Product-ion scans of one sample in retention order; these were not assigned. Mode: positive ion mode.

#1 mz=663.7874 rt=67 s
strong (>30%): 608.253 607.280 551.268
medium (5-30%): 609.304 552.272 495.191
weak (<5%): 655.804 648.305 647.204 646.820 645.863 643.894 642.522 633.680 627.897 623.491 619.898 615.733 608.858 606.672 606.242 602.372 602.090 601.141 562.795 553.240 551.932 543.241 497.176 496.189 467.990

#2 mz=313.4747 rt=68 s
strong (>30%): 296.996 296.029 294.905 294.019 268.053 257.102 177.928 103.063
medium (5-30%): 303.147 295.094 288.955 284.955 282.035 272.084 270.990 258.243 254.970 253.897 253.199 252.022 244.068 241.866 240.834 229.739 225.937 218.991 216.053 197.084 186.053 162.996 153.928 149.036 137.055 119.052 115.006 110.990

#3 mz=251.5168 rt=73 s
strong (>30%): 233.146 232.128 181.117 126.113
medium (5-30%): 234.093 221.018 206.977 193.058 192.006 180.063 177.055 152.037
weak (<5%): 234.961 225.088 222.865 221.973 215.147 206.054 205.020 191.198 184.210 179.012 176.115 171.115 168.116 164.057 163.156 152.160 151.016 148.022 147.153 136.993 135.026 132.008 127.116 125.116

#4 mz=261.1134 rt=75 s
strong (>30%): 233.086 146.965 136.120
medium (5-30%): 253.773 244.053 243.163 242.935 242.041 241.726 241.083 234.042 224.993 222.213 221.875 216.103 209.201 208.020 205.772 203.055 202.178 201.074 200.834 200.043 193.963 189.868 179.178 175.866 169.991 157.054 154.990 149.115 147.990 137.084 131.022 123.115 112.991

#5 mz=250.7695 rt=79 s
strong (>30%): 233.078 232.124 126.128
medium (5-30%): 234.113 231.122 230.891 215.068 192.116 182.086 181.110 180.113 152.033 148.178 137.137 125.045
weak (<5%): 235.209 223.058 221.049 208.959 207.061 206.158 205.034 203.998 203.052 194.028 191.178 185.108 178.209 177.116 165.147 155.147 139.053 135.104 126.986 117.115 110.115

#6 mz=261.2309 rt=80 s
strong (>30%): 243.112 233.052 182.142 136.088
medium (5-30%): 245.014 243.957 242.109 241.857 236.804 234.876 233.958 230.116 227.022 218.017 215.928 208.787 205.053 200.161 197.107 191.053 189.982 188.084 175.991 174.919 164.053 158.002 155.064 140.991 136.974 132.053
weak (<5%): 231.990 226.105 225.147 202.085 201.209 119.084

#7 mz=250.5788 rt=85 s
strong (>30%): 233.027 232.119 231.029 181.160 126.132
medium (5-30%): 234.116 222.074 221.074 215.099 204.209 204.059 203.127 192.047 187.179 180.067 176.803 175.119 163.066 154.063 153.136 152.102 125.114 121.110
weak (<5%): 223.979 208.009 206.110 204.993 188.948 186.939 181.997 180.231 167.929 162.027 135.115 133.150 109.138

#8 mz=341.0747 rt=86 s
strong (>30%): 335.368 324.105 322.888 322.075 321.044 294.011 278.005 265.223 240.959 220.834 212.084 205.009
medium (5-30%): 325.004 323.156 317.897 312.116 310.058 300.101 298.971 297.130 284.834 279.897 267.209 262.959 233.115 230.970 228.115 226.115 197.125 180.053 178.053 177.211 147.085 143.147 137.085 132.991

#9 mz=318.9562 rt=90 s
strong (>30%): 301.049 299.100 211.073 124.080
medium (5-30%): 302.090 299.943 298.741 290.965 288.941 283.087 265.087 259.923 247.146 241.022 235.021 229.990 229.024 209.037 149.943
weak (<5%): 300.094 290.063 266.988 256.053 254.812 253.063 243.022 231.260 230.219 228.030 213.109 212.013 195.022 176.961 167.991 151.073 126.960

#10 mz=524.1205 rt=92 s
strong (>30%): 507.044 506.026
medium (5-30%): 508.035 505.082 502.094 495.013 490.184 489.000 488.087 482.911 481.839 480.010 479.150 478.756 477.932 461.740 460.743 460.198 459.964 455.861 452.963 452.712 433.080 420.709 412.968 412.048 410.929 404.085 367.045 366.072 364.028 348.953 330.988 329.836 300.864 267.960

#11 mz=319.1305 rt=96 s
strong (>30%): 301.039 211.047
medium (5-30%): 302.055 300.101 299.054 283.100 265.071 247.006 241.080 212.044 124.073
weak (<5%): 316.816 303.084 290.015 288.032 284.046 282.147 276.071 273.897 273.021 260.928 259.932 258.053 255.125 253.234 247.990 237.035 235.113 227.051 218.947 209.060 208.844 156.057 149.959 149.084 112.037

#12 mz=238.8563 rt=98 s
strong (>30%): 221.034 195.038 193.056 179.047 165.087
medium (5-30%): 222.091 194.066
weak (<5%): 220.056 219.186 218.977 213.053 208.931 201.084 192.061 191.181 190.951 183.138 181.022 180.133 179.963 177.999 177.000 166.062 161.209 148.900 142.084 137.154 123.072 118.011 105.116

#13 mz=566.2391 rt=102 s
strong (>30%): 548.991 548.007 515.029 509.127 507.927 504.992 490.989 485.977 450.996
medium (5-30%): 556.899 549.903 547.063 545.177 541.326 532.933 532.068 530.958 529.987 528.793 521.924 520.880 520.054 518.937 510.024 506.961 506.018 502.974 491.958 490.037 486.961 474.989 451.970 449.973 446.984 442.980 380.957

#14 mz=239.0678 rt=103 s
strong (>30%): 221.043 195.035 193.075 179.067 165.091
medium (5-30%): 222.060 194.148 180.081 137.042
weak (<5%): 219.986 218.954 216.776 215.147 211.959 208.036 196.034 190.962 166.061 138.981 118.036

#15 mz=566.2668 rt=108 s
strong (>30%): 548.935 547.996 547.071 529.956 515.065 509.017 508.053 505.004 502.989 490.989 486.955 486.003 474.971 450.949
medium (5-30%): 550.037 549.457 542.938 542.274 539.050 535.876 523.072 521.935 521.119 519.972 519.116 510.154 505.985 504.089 492.003 489.964 469.060 465.167 458.991 457.018 452.039 356.106

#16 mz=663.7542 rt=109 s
strong (>30%): 608.337 607.283 552.262 551.234
medium (5-30%): 551.358 495.267
weak (<5%): 655.178 653.774 644.867 644.394 644.061 642.221 627.073 620.814 618.940 616.992 615.731 609.335 608.976 607.898 607.551 606.390 600.707 599.616 585.212 575.866 564.034 553.291 553.094 552.814 533.991 532.057 518.867 496.287 496.001 405.928

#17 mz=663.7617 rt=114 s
strong (>30%): 608.268 607.301 551.263
medium (5-30%): 641.497 609.267 552.243 495.201
weak (<5%): 653.917 653.334 648.528 647.259 645.814 645.561 644.732 643.651 640.263 639.807 639.444 618.937 616.794 607.754 605.023 602.750 599.115 598.968 589.897 587.253 584.064 570.865 553.214 541.179 501.737 497.223 496.247 496.080 473.178

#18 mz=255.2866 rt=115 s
strong (>30%): 211.044 193.002
medium (5-30%): 239.060 236.994 233.022 213.018 195.054 193.967
weak (<5%): 240.146 238.083 237.255 236.096 234.959 225.773 224.898 219.024 214.779 214.057 212.043 198.928 196.022 191.029 168.031 167.107 164.146 163.178 135.021 126.031 124.136 112.115

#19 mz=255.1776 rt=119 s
strong (>30%): 211.053 192.996
medium (5-30%): 237.988 236.959 236.000 194.022 167.017
weak (<5%): 249.933 240.022 239.027 235.168 233.838 232.169 227.866 225.053 223.083 220.147 219.021 213.911 213.026 212.076 211.888 207.870 196.008 195.033 190.901 187.241 184.157 180.023 177.209 165.022 137.080 133.022 127.084

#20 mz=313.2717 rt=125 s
strong (>30%): 295.114 294.170 291.678 276.993 276.342 269.993 192.171 191.932 166.115
medium (5-30%): 309.959 297.029 296.039 294.806 293.933 287.021 286.245 284.897 280.210 276.053 272.121 266.932 257.991 257.085 255.990 253.084 246.866 235.936 232.960 220.992 215.115 193.897 192.990 184.178 176.866 167.083 150.115

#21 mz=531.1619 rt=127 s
strong (>30%): 277.071
medium (5-30%): 523.246 514.963 514.523 513.120 512.939 512.140 503.870 503.324 502.585 499.076 496.295 494.120 490.084 488.428 485.889 485.683 484.145 472.186 466.966 464.241 458.006 457.095 454.807 453.303 443.969 441.059 410.209 401.925 373.928 312.964 301.917 277.980 276.698 269.991 266.723

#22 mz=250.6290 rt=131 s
strong (>30%): 233.011 232.108 126.139
medium (5-30%): 247.022 234.074 233.256 231.060 221.179 220.979 219.907 215.243 210.834 208.115 197.011 192.131 187.084 183.178 182.084 181.048 180.011 175.021 163.147 152.154 151.003 150.113 145.076 136.834 136.176 135.151
weak (<5%): 204.928 203.077 175.878 154.116 129.133 124.959 119.077

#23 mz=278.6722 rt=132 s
strong (>30%): 261.927 261.165 260.959 259.897 249.960 249.085 245.209 241.120 239.303 236.945 235.998 234.867 234.056 233.083 219.836 219.245 219.001 215.959 214.147 205.990 167.050 166.053 156.084 149.158
medium (5-30%): 263.994 256.959 251.833 232.115 231.084 229.053 226.116 180.990 154.022 139.053 136.115 134.022

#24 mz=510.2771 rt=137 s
strong (>30%): 491.996 425.016 424.025 409.026 406.020 380.011
medium (5-30%): 492.972 491.106 467.020 466.015 464.974 464.040 449.004 447.109 426.069 423.046 410.109 408.004 407.004 390.906 382.014 381.045 371.950 370.041 366.017 365.018 347.969 341.976 339.038 329.034 324.024 297.959 283.974 283.002 281.939 264.020

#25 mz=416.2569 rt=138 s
strong (>30%): 398.056 331.019 330.036 314.012
medium (5-30%): 397.115 387.116 381.054 380.125 371.957 353.961 342.029 336.032 329.005 315.012 313.007 299.973 275.024 261.991 248.039 206.998
weak (<5%): 413.437 399.115 398.918 382.044 361.988 354.942 332.048 315.998 300.940 287.041 282.028 274.019 265.898 216.961 210.021 205.915

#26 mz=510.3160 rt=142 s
strong (>30%): 492.933 491.957 464.018 425.002 423.987 409.063 381.000 379.999 365.031 339.014
medium (5-30%): 490.969 465.965 464.998 449.045 448.018 426.027 408.020 406.039 392.080 391.044 382.081 377.908 369.989 363.975 361.961 348.990 348.085 342.020 337.960 323.010 299.947 297.916 283.922 281.986 265.976 264.004

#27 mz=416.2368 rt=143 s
strong (>30%): 331.044 313.994
medium (5-30%): 400.057 399.086 398.111 397.151 388.047 381.080 380.016 372.007 354.041 351.965 342.026 332.139 331.966 330.003 315.029 313.063 301.005 300.033 286.973 277.978 275.049 261.989
weak (<5%): 412.742 387.100 370.892 342.788 335.022 329.091 311.997 311.012 310.067 281.937 274.012 247.988

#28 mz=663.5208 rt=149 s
strong (>30%): 608.245 607.279 551.258
medium (5-30%): 644.832 643.945 609.304 552.259 511.006 510.068 496.202 495.226
weak (<5%): 653.316 646.088 644.291 644.061 625.923 625.273 621.535 621.336 617.896 615.878 607.891 607.672 605.865 576.366 555.798 553.301 534.898 529.057 525.310 512.965 511.979 507.987 480.059 460.078 437.005

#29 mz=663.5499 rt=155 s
strong (>30%): 607.282 551.276
medium (5-30%): 609.381 608.253 552.207 496.196 495.288
weak (<5%): 647.371 645.955 644.963 639.911 628.118 627.968 622.064 618.739 617.927 616.683 612.835 610.736 608.726 608.527 607.888 606.281 601.933 596.116 591.974 581.782 564.065 555.212 553.289 552.829 550.894 509.977 499.709 479.054 437.098

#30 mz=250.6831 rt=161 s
strong (>30%): 233.061 232.169 180.107 126.090
medium (5-30%): 238.928 234.194 234.027 231.152 230.888 227.068 221.276 221.066 219.053 208.090 207.931 206.141 205.134 191.120 181.114 169.991 169.114 165.990 163.173 152.003 147.103 125.163 123.147 108.088 107.071
weak (<5%): 229.990 204.147 203.145 167.022 161.042 157.803 131.084

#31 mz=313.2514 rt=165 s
strong (>30%): 304.053 295.284 295.077 293.944 292.335 289.834 288.992 285.053 276.035 270.850 268.913 268.022 267.227 265.049 257.125 251.923 239.272 212.024 207.116 202.053 197.934 197.022 144.991 128.116
medium (5-30%): 301.992 297.115 296.052 284.115 272.023 258.085 249.928 173.210 171.085 170.115 139.084

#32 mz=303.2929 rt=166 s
strong (>30%): 285.059
medium (5-30%): 286.072 284.034 280.794 266.011
weak (<5%): 300.054 289.116 286.959 282.169 279.869 278.859 275.113 273.989 271.084 268.086 259.275 258.931 256.029 243.972 243.021 242.022 241.014 240.085 239.084 234.735 227.918 225.990 223.897 212.992 211.046 196.897 195.087 189.866 173.959 169.952 161.866

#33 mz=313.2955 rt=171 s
strong (>30%): 296.147 295.014 269.151 268.111 187.943 176.965 145.028
medium (5-30%): 295.888 294.039 293.836 289.959 285.742 281.964 280.996 273.806 266.990 253.879 253.116 249.165 248.964 243.084 239.084 235.116 233.743 232.928 229.865 212.865 184.115 165.161 161.084 151.104 149.053 141.178 123.123

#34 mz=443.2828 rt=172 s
strong (>30%): 426.032 425.086 424.151 416.063 414.119 397.213 312.096 310.078
medium (5-30%): 427.195 427.022 417.242 407.022 406.087 403.135 399.934 398.860 398.153 397.890 396.023 385.075 383.899 382.040 380.035 379.074 370.965 369.995 369.073 367.991 366.793 355.117 303.893 282.116 270.132 245.179 240.958 220.014

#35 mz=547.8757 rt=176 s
strong (>30%): 531.141 529.991 529.056 528.177 519.215 518.219 512.046 500.150 485.032 472.183
medium (5-30%): 526.047 524.851 520.950 518.667 517.022 515.522 515.108 510.866 505.865 505.065 503.843 502.843 501.887 494.289 483.906 476.047 455.109 451.903 418.064 416.060 385.245 299.077 278.979 247.925 242.068 239.147

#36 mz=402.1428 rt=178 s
strong (>30%): 384.191 383.082 374.053 370.154 369.078
medium (5-30%): 386.231 385.206 384.990 380.180 378.300 375.824 375.048 372.864 365.079 359.058 357.935 357.015 356.073 345.243 342.061 338.066 330.015 315.048 313.971 310.127 309.118 295.083 287.964 274.037 242.052 233.940 225.062 223.022 210.070 190.900 178.053

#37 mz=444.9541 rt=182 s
strong (>30%): 427.197 426.106
medium (5-30%): 429.002 428.078 425.187 417.182 417.027 416.065 415.121 413.107 410.133 399.089 397.241 392.833 384.074 383.077 341.940 312.126 310.075 283.891
weak (<5%): 414.170 411.097 407.497 400.988 400.164 394.084 386.052 385.076 381.002 376.831 365.839 360.213 313.061 247.077 236.001 235.084

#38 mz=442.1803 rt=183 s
strong (>30%): 425.131 424.134 415.056 414.048
medium (5-30%): 439.969 426.380 426.088 423.054 416.123 415.391 413.343 413.061 412.001 409.929 409.216 399.922 398.040 397.088 396.044 394.959 393.101 387.964 383.979 382.982 382.004 381.106 352.110 341.904 310.068 309.120 297.973 278.117 276.104 254.143 235.076 193.061

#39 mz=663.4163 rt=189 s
strong (>30%): 607.315 551.224
medium (5-30%): 645.918 608.262 607.884 552.269 495.213
weak (<5%): 655.866 652.370 647.108 644.860 644.037 643.864 640.823 636.004 629.648 625.895 619.024 617.892 617.689 616.877 606.462 606.141 600.181 582.095 575.188 574.898 572.113 561.709 553.223 551.890 526.945 521.825 496.277 435.053 333.988

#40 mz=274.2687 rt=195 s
strong (>30%): 256.130 255.088 214.102
medium (5-30%): 257.122 238.129 237.060 225.026 196.157
weak (<5%): 264.138 254.103 243.088 239.241 230.983 228.953 228.236 227.116 217.168 216.013 215.121 211.103 210.165 209.198 203.102 200.030 197.049 195.043 188.084 185.083 182.991 177.982 172.091 164.147 154.133 125.957 120.029 102.106

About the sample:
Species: Fungi
Acquired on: amaZon X
Preparation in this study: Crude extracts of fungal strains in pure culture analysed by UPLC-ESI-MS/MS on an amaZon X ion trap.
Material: crude extract of pure fungal culture
Setting: root endosphere isolate
Method: UPLC-ESI-MS/MS, amaZon X
Dataset: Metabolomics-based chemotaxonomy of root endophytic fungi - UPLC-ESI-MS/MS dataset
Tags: Endophytes, Fungi
Repository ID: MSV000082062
